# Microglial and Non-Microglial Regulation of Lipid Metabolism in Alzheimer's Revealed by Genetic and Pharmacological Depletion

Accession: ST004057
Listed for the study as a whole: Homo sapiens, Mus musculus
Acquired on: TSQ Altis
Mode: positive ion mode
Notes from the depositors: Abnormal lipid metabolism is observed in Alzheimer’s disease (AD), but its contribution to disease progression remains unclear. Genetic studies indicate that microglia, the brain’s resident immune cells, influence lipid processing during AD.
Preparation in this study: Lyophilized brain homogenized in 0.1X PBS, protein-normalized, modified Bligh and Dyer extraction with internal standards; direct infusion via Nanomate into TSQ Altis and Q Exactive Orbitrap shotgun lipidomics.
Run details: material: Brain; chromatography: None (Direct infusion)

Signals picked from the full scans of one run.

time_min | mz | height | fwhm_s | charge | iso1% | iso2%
0.93 | 558.8 | 4.3e5 | 10 | - | - | -
0.93 | 704.1 | 4.2e5 | 253 | - | - | -
0.93 | 721.4 | 3.9e5 | 274 | - | - | -
0.93 | 961.6 | 3.8e5 | 258 | - | - | -
0.93 | 684.7 | 3.6e5 | 14 | - | - | -
0.93 | 874.1 | 3.6e5 | 5 | - | - | -
0.93 | 863.5 | 3.5e5 | 281 | - | - | -
0.93 | 855.7 | 3.5e5 | 7 | - | - | -
0.93 | 568.4 | 3.5e5 | 9 | - | - | -
0.93 | 584.9 | 3.5e5 | 9 | - | - | -
0.93 | 971.0 | 3.4e5 | 246 | - | - | -
0.93 | 612.3 | 3.4e5 | 264 | - | - | -
0.93 | 627.5 | 3.3e5 | 251 | - | - | -
0.94 | 947.8 | 1.3e6 | 3 | 1 | 61 | -
0.94 | 540.8 | 6.7e5 | 5 | - | - | -
0.94 | 542.4 | 5.7e5 | 6 | 1 | 57 | -
0.94 | 860.9 | 5.2e5 | 4 | - | - | -
0.94 | 751.5 | 5.2e5 | 250 | - | - | -
0.94 | 915.0 | 5.2e5 | 8 | - | - | -
0.94 | 616.7 | 5.0e5 | 6 | - | - | -
0.94 | 759.9 | 4.3e5 | 11 | - | - | -
0.94 | 697.4 | 4.2e5 | 287 | - | - | -
0.94 | 864.5 | 4.0e5 | 262 | - | - | -
0.94 | 574.4 | 3.9e5 | 7 | - | - | -
0.94 | 836.8 | 3.8e5 | 5 | - | - | -
0.94 | 974.9 | 3.5e5 | 5 | - | - | -
0.94 | 600.9 | 3.5e5 | 250 | - | - | -
0.94 | 638.6 | 3.4e5 | 11 | - | - | -
0.94 | 654.5 | 3.4e5 | 7 | - | - | -
0.95 | 778.6 | 5.9e5 | 249 | - | - | -
0.95 | 545.1 | 5.9e5 | 9 | - | - | -
0.95 | 757.5 | 5.3e5 | 13 | - | - | -
0.95 | 837.5 | 4.7e5 | 254 | - | - | -
0.95 | 747.9 | 4.1e5 | 4 | - | - | -
0.95 | 858.7 | 3.8e5 | 5 | - | - | -
0.95 | 910.5 | 3.8e5 | 344 | - | - | -
0.95 | 609.7 | 3.8e5 | 9 | - | - | -
0.95 | 880.6 | 3.7e5 | 252 | - | - | -
0.95 | 927.5 | 3.4e5 | 253 | - | - | -
0.95 | 535.0 | 3.4e5 | 7 | - | - | -
0.95 | 929.7 | 2.6e6 | 5 | 1 | 60 | -
0.95 | 636.3 | 7.4e5 | 266 | - | - | -
0.95 | 635.0 | 6.0e5 | 6 | - | - | -
0.95 | 512.8 | 5.6e5 | 5 | 1 | 52 | -
0.95 | 635.6 | 5.2e5 | 253 | - | - | -
0.95 | 928.7 | 5.2e5 | 6 | - | - | -
0.95 | 731.7 | 4.7e5 | 6 | - | - | -
0.95 | 516.2 | 4.5e5 | 4 | - | - | -
0.95 | 756.1 | 4.2e5 | 3 | - | - | -
0.95 | 921.0 | 3.8e5 | 255 | - | - | -
0.95 | 673.3 | 3.8e5 | 267 | - | - | -
0.95 | 678.3 | 3.8e5 | 248 | - | - | -
0.95 | 571.2 | 3.7e5 | 16 | - | - | -
0.95 | 628.4 | 3.6e5 | 253 | - | - | -
0.95 | 515.1 | 3.5e5 | 12 | - | - | -
0.95 | 667.1 | 3.4e5 | 251 | - | - | -
0.95 | 581.4 | 3.4e5 | 5 | - | - | -
0.95 | 888.1 | 3.4e5 | 7 | - | - | -
0.96 | 778.0 | 5.8e5 | 6 | - | - | -
0.96 | 552.8 | 5.5e5 | 9 | - | - | -
0.96 | 845.0 | 4.3e5 | 8 | - | - | -
0.96 | 634.6 | 4.2e5 | 252 | - | - | -
0.96 | 698.4 | 3.7e5 | 10 | - | - | -
0.96 | 649.2 | 3.5e5 | 252 | - | - | -
0.96 | 528.3 | 3.4e5 | 10 | - | - | -
0.96 | 690.3 | 3.4e5 | 248 | - | - | -
0.96 | 832.2 | 3.4e5 | 5 | - | - | -
0.96 | 925.0 | 3.3e5 | 250 | 1 | 82 | -
0.97 | 613.8 | 8.4e5 | 3 | - | - | -
0.97 | 889.4 | 6.2e5 | 19 | - | - | -
0.97 | 890.5 | 6.0e5 | 245 | - | - | -
0.97 | 615.4 | 4.9e5 | 249 | - | - | -
0.97 | 951.4 | 4.8e5 | 258 | 1 | 84 | -
0.97 | 633.0 | 4.8e5 | 255 | - | - | -
0.97 | 576.1 | 4.3e5 | 7 | - | - | -
0.97 | 729.9 | 4.2e5 | 5 | - | - | -
0.97 | 571.4 | 4.1e5 | 9 | - | - | -
0.97 | 506.5 | 4.0e5 | 7 | - | - | -
0.97 | 612.6 | 3.8e5 | 250 | - | - | -
0.97 | 666.4 | 3.7e5 | 264 | - | - | -
0.97 | 619.9 | 3.5e5 | 252 | - | - | -
0.97 | 676.8 | 3.4e5 | 289 | - | - | -
0.97 | 688.7 | 3.3e5 | 249 | - | - | -
0.97 | 964.5 | 3.3e5 | 273 | - | - | -
0.98 | 754.2 | 1.0e6 | 250 | - | - | -
0.98 | 913.5 | 6.4e5 | 8 | - | - | -
0.98 | 700.6 | 5.3e5 | 4 | - | - | -
0.98 | 508.8 | 5.0e5 | 3 | - | - | -
0.98 | 915.7 | 4.5e5 | 254 | - | - | -
0.98 | 675.0 | 4.1e5 | 251 | - | - | -
0.98 | 720.9 | 4.1e5 | 252 | - | - | -
0.98 | 606.1 | 4.0e5 | 5 | - | - | -
0.98 | 587.2 | 3.8e5 | 14 | - | - | -
0.98 | 861.9 | 3.7e5 | 13 | - | - | -
0.98 | 555.3 | 3.6e5 | 16 | - | - | -
0.98 | 826.8 | 3.3e5 | 246 | - | - | -
0.99 | 601.5 | 3.8e5 | 252 | - | - | -
0.99 | 873.7 | 3.7e5 | 270 | - | - | -
0.99 | 960.2 | 3.7e5 | 252 | - | - | -
0.99 | 933.2 | 3.6e5 | 248 | 1 | 93 | -
0.99 | 932.3 | 3.6e5 | 247 | - | - | -
0.99 | 972.1 | 3.5e5 | 274 | - | - | -
1.00 | 618.5 | 8.3e5 | 244 | 1 | 62 | -
1.00 | 620.9 | 5.7e5 | 250 | - | - | -
1.00 | 657.3 | 4.9e5 | 266 | - | - | -
1.00 | 748.4 | 4.5e5 | 264 | - | - | -
1.00 | 684.5 | 4.2e5 | 247 | - | - | -
1.00 | 718.2 | 4.1e5 | 250 | - | - | -
1.00 | 943.9 | 4.0e5 | 244 | - | - | -
1.00 | 621.9 | 3.9e5 | 249 | - | - | -
1.00 | 634.1 | 3.7e5 | 276 | - | - | -
1.00 | 715.6 | 3.6e5 | 250 | - | - | -
1.00 | 903.8 | 3.6e5 | 246 | - | - | -
1.00 | 905.4 | 3.5e5 | 280 | - | - | -
1.00 | 625.7 | 3.5e5 | 250 | - | - | -
1.00 | 654.6 | 3.5e5 | 258 | - | - | -
1.00 | 552.0 | 3.5e5 | 16 | - | - | -
1.00 | 860.4 | 3.4e5 | 247 | - | - | -
1.00 | 722.5 | 6.7e5 | 258 | - | - | -
1.00 | 639.4 | 5.4e5 | 259 | - | - | -
1.00 | 874.6 | 4.9e5 | 257 | 1 | 66 | -
1.00 | 785.1 | 4.4e5 | 246 | - | - | -
1.00 | 846.2 | 4.2e5 | 253 | - | - | -
1.00 | 858.5 | 4.0e5 | 272 | - | - | -
1.00 | 642.0 | 3.7e5 | 263 | - | - | -
1.00 | 856.3 | 3.5e5 | 253 | - | - | -
1.00 | 842.9 | 3.4e5 | 246 | - | - | -
1.00 | 623.7 | 3.3e5 | 258 | - | - | -
5.02 | 750.5 | 6.9e5 | 259 | - | - | -
5.03 | 685.4 | 3.8e5 | 252 | - | - | -
5.04 | 925.6 | 4.6e5 | 247 | - | - | -
5.06 | 668.4 | 4.5e5 | 9 | - | - | -
5.06 | 940.4 | 4.3e5 | 254 | - | - | -
5.07 | 942.3 | 4.1e5 | 6 | - | - | -
5.07 | 698.3 | 3.4e5 | 15 | - | - | -
5.08 | 882.3 | 3.7e5 | 256 | - | - | -
5.08 | 808.9 | 3.5e5 | 252 | - | - | -
5.10 | 686.9 | 5.3e5 | 4 | - | - | -
5.11 | 636.9 | 4.4e5 | 21 | - | - | -
5.11 | 691.5 | 3.4e5 | 9 | - | - | -
5.12 | 603.4 | 4.2e5 | 10 | - | - | -
5.12 | 831.1 | 3.7e5 | 5 | - | - | -
5.14 | 822.7 | 4.9e5 | 271 | - | - | -
5.14 | 865.6 | 3.7e5 | 9 | - | - | -
5.15 | 734.7 | 5.0e5 | 7 | - | - | -
5.15 | 745.6 | 4.1e5 | 24 | - | - | -
5.15 | 908.0 | 4.1e5 | 10 | - | - | -
5.15 | 909.5 | 3.5e5 | 276 | - | - | -
5.15 | 604.4 | 3.3e5 | 282 | - | - | -
5.16 | 853.4 | 4.5e5 | 42 | - | - | -
5.18 | 954.4 | 4.3e5 | 16 | - | - | -
5.19 | 807.5 | 9.0e5 | 259 | - | - | -
5.19 | 661.1 | 5.0e5 | 254 | - | - | -
5.19 | 662.6 | 3.5e5 | 11 | - | - | -
5.20 | 710.2 | 4.4e5 | 267 | - | - | -
5.22 | 751.5 | 6.1e5 | 10 | - | - | -
5.22 | 755.3 | 4.7e5 | 10 | - | - | -
5.23 | 641.5 | 4.8e5 | 16 | - | - | -
5.24 | 601.4 | 4.9e5 | 11 | - | - | -
5.24 | 600.9 | 4.5e5 | 13 | - | - | -
5.24 | 640.8 | 3.6e5 | 302 | - | - | -
5.24 | 747.1 | 3.6e5 | 14 | - | - | -
5.26 | 944.7 | 7.6e5 | 20 | - | - | -
5.27 | 731.0 | 4.1e5 | 8 | - | - | -
5.31 | 675.5 | 5.5e5 | 18 | - | - | -
5.32 | 956.4 | 3.5e5 | 39 | - | - | -
5.32 | 677.3 | 3.3e5 | 6 | - | - | -
5.35 | 722.4 | 6.5e5 | 22 | - | - | -
5.35 | 937.8 | 3.3e5 | 10 | - | - | -
5.36 | 869.5 | 5.3e5 | 6 | 1 | 58 | -
5.36 | 872.5 | 4.3e5 | 20 | - | - | -
5.36 | 810.2 | 3.8e5 | 13 | - | - | -
5.36 | 879.4 | 3.4e5 | 14 | - | - | -
5.36 | 844.2 | 3.3e5 | 5 | - | - | -
5.38 | 663.5 | 5.1e5 | 6 | - | - | -
5.39 | 996.3 | 3.4e5 | 18 | - | - | -
5.42 | 749.6 | 5.1e5 | 19 | - | - | -
5.42 | 687.2 | 3.3e5 | 23 | - | - | -
5.43 | 928.8 | 3.5e5 | 35 | - | - | -
5.43 | 702.3 | 3.5e5 | 13 | - | - | -
5.44 | 699.4 | 4.5e5 | 34 | - | - | -
5.44 | 698.3 | 4.4e5 | 36 | - | - | -
5.44 | 625.5 | 3.5e5 | 7 | - | - | -
5.46 | 674.9 | 4.0e5 | 9 | - | - | -
5.46 | 661.2 | 3.9e5 | 21 | - | - | -
5.47 | 639.0 | 3.8e5 | 16 | - | - | -
5.47 | 903.3 | 3.5e5 | 11 | - | - | -
5.47 | 618.8 | 3.4e5 | 11 | - | - | -
5.50 | 603.3 | 7.1e5 | 5 | - | - | -
5.50 | 749.7 | 4.5e5 | 29 | - | - | -
5.50 | 901.6 | 3.7e5 | 42 | - | - | -
5.50 | 860.8 | 3.5e5 | 7 | - | - | -
5.51 | 613.5 | 3.9e5 | 50 | - | - | -
5.51 | 632.7 | 3.5e5 | 25 | - | - | -
5.52 | 808.2 | 5.3e5 | 3 | - | - | -
5.52 | 937.6 | 4.8e5 | 3 | 1 | 82 | -
5.54 | 904.3 | 3.9e5 | 11 | - | - | -
5.54 | 661.7 | 3.4e5 | 23 | - | - | -
5.55 | 648.6 | 4.7e5 | 20 | - | - | -
5.56 | 625.1 | 7.0e5 | 10 | - | - | -
5.56 | 914.0 | 4.3e5 | 13 | 1 | 87 | -
5.58 | 752.3 | 4.6e5 | 9 | - | - | -
5.58 | 631.6 | 3.7e5 | 13 | - | - | -
5.58 | 715.4 | 3.4e5 | 43 | - | - | -
5.59 | 659.3 | 3.7e5 | 17 | - | - | -
5.60 | 629.5 | 4.0e5 | 7 | - | - | -
5.62 | 721.4 | 5.5e5 | 11 | - | - | -
5.63 | 778.7 | 4.6e5 | 10 | - | - | -
5.63 | 636.0 | 3.5e5 | 26 | - | - | -
5.64 | 705.4 | 8.3e5 | 10 | 1 | 55 | -
5.66 | 902.6 | 3.5e5 | 14 | - | - | -
5.66 | 615.6 | 3.4e5 | 10 | - | - | -
5.67 | 804.8 | 6.1e5 | 7 | - | - | -
5.67 | 732.1 | 4.0e5 | 19 | - | - | -
5.67 | 778.0 | 3.7e5 | 6 | - | - | -
5.67 | 938.3 | 3.5e5 | 21 | - | - | -
5.67 | 831.7 | 3.4e5 | 15 | - | - | -
5.67 | 662.2 | 3.3e5 | 10 | - | - | -
5.68 | 896.5 | 4.9e5 | 55 | 1 | 71 | -
5.68 | 707.5 | 3.6e5 | 55 | - | - | -
5.68 | 631.1 | 3.5e5 | 13 | - | - | -
5.70 | 860.5 | 3.7e5 | 47 | - | - | -
5.70 | 859.5 | 3.6e5 | 304 | - | - | -
5.70 | 686.4 | 3.5e5 | 7 | - | - | -
5.70 | 656.3 | 3.5e5 | 18 | - | - | -
5.71 | 618.5 | 3.9e5 | 14 | 1 | 58 | -
5.71 | 819.7 | 3.9e5 | 9 | - | - | -
5.71 | 827.8 | 3.8e5 | 12 | - | - | -
5.71 | 727.6 | 3.4e5 | 8 | - | - | -
5.72 | 762.3 | 4.9e5 | 9 | - | - | -
5.72 | 832.6 | 4.7e5 | 37 | - | - | -
5.72 | 868.4 | 3.5e5 | 40 | - | - | -
5.74 | 865.6 | 3.6e5 | 15 | - | - | -
5.75 | 853.6 | 3.7e5 | 23 | - | - | -
5.75 | 662.6 | 3.6e5 | 54 | - | - | -
5.75 | 909.4 | 3.6e5 | 7 | - | - | -
5.76 | 745.0 | 5.6e5 | 6 | - | - | -
5.76 | 746.5 | 5.5e5 | 34 | - | - | -
5.76 | 637.4 | 4.3e5 | 30 | - | - | -
5.76 | 744.4 | 4.2e5 | 27 | - | - | -
5.78 | 605.0 | 5.1e5 | 7 | - | - | -
5.78 | 778.4 | 4.9e5 | 11 | - | - | -
5.78 | 704.1 | 4.1e5 | 38 | - | - | -
5.78 | 885.6 | 3.5e5 | 44 | - | - | -
5.80 | 638.8 | 5.4e5 | 18 | 1 | 54 | -
5.80 | 869.5 | 4.4e5 | 22 | - | - | -
5.80 | 820.1 | 3.3e5 | 8 | - | - | -
5.82 | 828.3 | 4.4e5 | 9 | - | - | -
5.82 | 826.7 | 3.7e5 | 18 | - | - | -
5.83 | 606.3 | 8.9e5 | 18 | - | - | -
5.83 | 688.0 | 3.7e5 | 21 | - | - | -
5.83 | 613.8 | 3.7e5 | 10 | - | - | -
5.85 | 962.6 | 3.6e5 | 30 | - | - | -
5.85 | 657.3 | 3.4e5 | 16 | - | - | -
5.86 | 647.1 | 4.4e5 | 10 | - | - | -
5.86 | 748.9 | 4.2e5 | 22 | - | - | -
5.86 | 896.7 | 4.1e5 | 14 | - | - | -
5.86 | 729.0 | 3.6e5 | 29 | - | - | -
5.87 | 920.5 | 4.8e5 | 9 | - | - | -
5.87 | 736.7 | 4.7e5 | 10 | - | - | -
5.87 | 932.2 | 3.6e5 | 18 | - | - | -
5.87 | 706.6 | 3.4e5 | 30 | - | - | -
5.89 | 631.4 | 7.3e5 | 3 | - | - | -
5.89 | 727.0 | 5.7e5 | 3 | - | - | -
5.89 | 726.4 | 4.6e5 | 25 | - | - | -
5.89 | 675.5 | 3.4e5 | 22 | - | - | -
5.90 | 653.7 | 5.1e5 | 4 | - | - | -
5.90 | 654.5 | 3.9e5 | 9 | - | - | -
5.90 | 830.1 | 3.8e5 | 6 | - | - | -
5.90 | 777.9 | 3.7e5 | 6 | - | - | -
5.90 | 825.5 | 3.5e5 | 51 | - | - | -
5.90 | 823.3 | 3.4e5 | 6 | - | - | -
5.91 | 730.3 | 4.9e5 | 32 | - | - | -
5.91 | 633.1 | 4.5e5 | 2 | - | - | -
5.91 | 617.6 | 4.0e5 | 58 | - | - | -
5.91 | 927.6 | 3.6e5 | 4 | - | - | -
5.93 | 785.8 | 4.7e5 | 7 | - | - | -
5.93 | 745.5 | 4.4e5 | 8 | - | - | -
5.93 | 705.9 | 3.4e5 | 10 | - | - | -
5.94 | 726.6 | 5.3e5 | 7 | 1 | 65 | -
5.94 | 606.1 | 5.1e5 | 12 | - | - | -
5.94 | 728.3 | 4.1e5 | 11 | - | - | -
5.94 | 637.0 | 4.0e5 | 16 | - | - | -
5.94 | 643.8 | 3.9e5 | 41 | - | - | -
5.94 | 614.6 | 3.8e5 | 14 | - | - | -
5.94 | 731.6 | 3.8e5 | 44 | - | - | -
5.95 | 895.5 | 4.7e5 | 25 | - | - | -
5.95 | 639.3 | 3.8e5 | 36 | - | - | -
5.95 | 601.6 | 3.5e5 | 52 | - | - | -
5.95 | 914.6 | 3.4e5 | 44 | - | - | -
5.98 | 911.5 | 3.6e5 | 9 | - | - | -
5.99 | 803.7 | 4.1e5 | 6 | - | - | -
5.99 | 707.7 | 3.5e5 | 7 | - | - | -
5.99 | 942.4 | 3.4e5 | 48 | 1 | 75 | -
6.01 | 665.9 | 3.7e5 | 6 | - | - | -
6.01 | 831.8 | 3.6e5 | 6 | - | - | -
6.01 | 853.5 | 3.6e5 | 15 | - | - | -
6.02 | 763.0 | 3.7e5 | 16 | - | - | -
6.02 | 951.0 | 3.5e5 | 8 | - | - | -
6.03 | 647.4 | 4.2e5 | 20 | - | - | -
6.03 | 734.9 | 3.9e5 | 18 | - | - | -
6.03 | 891.4 | 3.4e5 | 17 | - | - | -
6.03 | 677.5 | 3.3e5 | 30 | - | - | -
6.05 | 778.7 | 5.0e5 | 11 | - | - | -
6.05 | 924.5 | 4.5e5 | 6 | 1 | 65 | -
6.06 | 927.3 | 3.4e5 | 7 | - | - | -
6.07 | 659.5 | 5.4e5 | 17 | - | - | -
6.09 | 932.6 | 5.1e5 | 6 | - | - | -
6.09 | 787.2 | 4.0e5 | 10 | - | - | -
6.10 | 734.2 | 4.1e5 | 10 | - | - | -
6.11 | 750.4 | 4.3e5 | 10 | - | - | -
6.13 | 636.0 | 8.0e5 | 6 | - | - | -
6.13 | 731.4 | 3.7e5 | 42 | - | - | -
6.14 | 856.7 | 3.6e5 | 6 | - | - | -
6.14 | 863.2 | 3.6e5 | 6 | - | - | -
6.14 | 710.0 | 3.3e5 | 10 | - | - | -
6.15 | 824.5 | 5.9e5 | 38 | - | - | -
6.17 | 635.5 | 5.4e5 | 5 | - | - | -
6.17 | 636.5 | 5.3e5 | 12 | - | - | -
6.17 | 637.4 | 4.3e5 | 24 | - | - | -
6.18 | 625.0 | 3.7e5 | 19 | - | - | -
6.18 | 839.1 | 3.6e5 | 6 | - | - | -
6.19 | 709.4 | 3.9e5 | 21 | - | - | -
6.19 | 674.3 | 3.5e5 | 37 | - | - | -
6.21 | 675.1 | 4.0e5 | 14 | - | - | -
6.21 | 882.4 | 3.9e5 | 19 | - | - | -
6.21 | 942.6 | 3.9e5 | 10 | - | - | -
6.21 | 657.6 | 3.4e5 | 24 | - | - | -
6.22 | 881.4 | 4.1e5 | 10 | - | - | -
6.22 | 717.5 | 3.9e5 | 15 | - | - | -
6.23 | 803.2 | 4.6e5 | 6 | - | - | -
6.23 | 727.2 | 3.6e5 | 6 | - | - | -
6.23 | 729.6 | 3.3e5 | 40 | - | - | -
6.25 | 637.0 | 3.9e5 | 9 | - | - | -
6.25 | 690.0 | 3.8e5 | 23 | - | - | -
6.25 | 647.0 | 3.8e5 | 5 | - | - | -
6.25 | 603.1 | 3.6e5 | 21 | - | - | -
6.25 | 899.8 | 3.5e5 | 9 | - | - | -
6.25 | 826.5 | 3.4e5 | 35 | - | - | -
6.27 | 635.2 | 4.8e5 | 6 | - | - | -
6.27 | 868.5 | 3.7e5 | 34 | - | - | -
6.29 | 822.7 | 3.5e5 | 10 | - | - | -
6.30 | 631.4 | 8.1e5 | 6 | 1 | 45 | -
6.30 | 630.5 | 6.3e5 | 4 | - | - | -
6.31 | 730.9 | 4.4e5 | 6 | - | - | -
6.31 | 778.4 | 4.3e5 | 23 | - | - | -
6.31 | 751.6 | 3.7e5 | 44 | - | - | -
6.31 | 607.9 | 3.7e5 | 6 | - | - | -
6.31 | 853.6 | 3.6e5 | 10 | - | - | -
6.33 | 634.7 | 3.8e5 | 12 | - | - | -
6.33 | 633.3 | 3.8e5 | 14 | - | - | -
6.33 | 647.4 | 3.7e5 | 17 | - | - | -
6.34 | 737.6 | 7.4e5 | 4 | - | - | -
6.34 | 748.0 | 3.4e5 | 17 | - | - | -
6.37 | 777.7 | 5.6e5 | 34 | - | - | -
6.37 | 834.8 | 4.3e5 | 9 | - | - | -
6.37 | 944.6 | 3.9e5 | 22 | - | - | -
6.38 | 625.4 | 4.5e5 | 34 | - | - | -
6.41 | 696.9 | 3.4e5 | 6 | - | - | -
6.42 | 635.9 | 4.8e5 | 6 | - | - | -
6.43 | 904.5 | 5.5e5 | 6 | - | - | -
6.43 | 903.4 | 4.8e5 | 5 | - | - | -
6.45 | 661.1 | 4.7e5 | 10 | - | - | -
6.46 | 747.4 | 4.0e5 | 38 | - | - | -
6.46 | 746.1 | 4.0e5 | 15 | - | - | -
6.47 | 890.3 | 5.9e5 | 4 | - | - | -
6.49 | 762.8 | 3.5e5 | 6 | - | - | -
6.49 | 635.0 | 3.5e5 | 9 | - | - | -
6.50 | 631.3 | 4.3e5 | 11 | 1 | 47 | -
6.50 | 636.4 | 3.5e5 | 6 | - | - | -
6.50 | 853.4 | 3.5e5 | 13 | - | - | -
6.51 | 625.2 | 3.5e5 | 10 | - | - | -
6.51 | 730.8 | 3.5e5 | 5 | - | - | -
6.53 | 862.6 | 5.7e5 | 5 | - | - | -
6.53 | 785.8 | 3.5e5 | 8 | - | - | -
6.53 | 846.2 | 3.4e5 | 10 | - | - | -
6.54 | 673.3 | 4.0e5 | 19 | - | - | -
6.54 | 727.5 | 3.4e5 | 26 | - | - | -
6.57 | 867.5 | 3.4e5 | 30 | - | - | -
6.58 | 778.5 | 4.9e5 | 19 | - | - | -
6.59 | 620.9 | 3.5e5 | 22 | - | - | -
6.59 | 880.8 | 3.4e5 | 22 | - | - | -
6.59 | 945.0 | 3.4e5 | 14 | - | - | -
6.61 | 927.4 | 4.1e5 | 5 | - | - | -
6.62 | 747.5 | 4.5e5 | 8 | - | - | -
6.62 | 928.2 | 4.2e5 | 6 | - | - | -
6.63 | 649.3 | 3.8e5 | 6 | - | - | -
6.67 | 896.7 | 4.3e5 | 14 | - | - | -
6.71 | 658.5 | 3.8e5 | 8 | - | - | -
6.71 | 625.4 | 3.4e5 | 14 | - | - | -
6.74 | 751.2 | 3.6e5 | 6 | - | - | -
6.75 | 730.1 | 3.8e5 | 17 | - | - | -
6.75 | 616.8 | 3.3e5 | 10 | - | - | -
6.78 | 786.4 | 5.1e5 | 14 | - | - | -
6.85 | 629.6 | 5.5e5 | 9 | - | - | -
6.86 | 646.7 | 5.8e5 | 6 | - | - | -
6.86 | 647.4 | 4.0e5 | 31 | - | - | -
6.89 | 944.9 | 3.4e5 | 3 | - | - | -
6.94 | 637.4 | 3.5e5 | 11 | - | - | -
6.94 | 609.0 | 3.4e5 | 11 | - | - | -
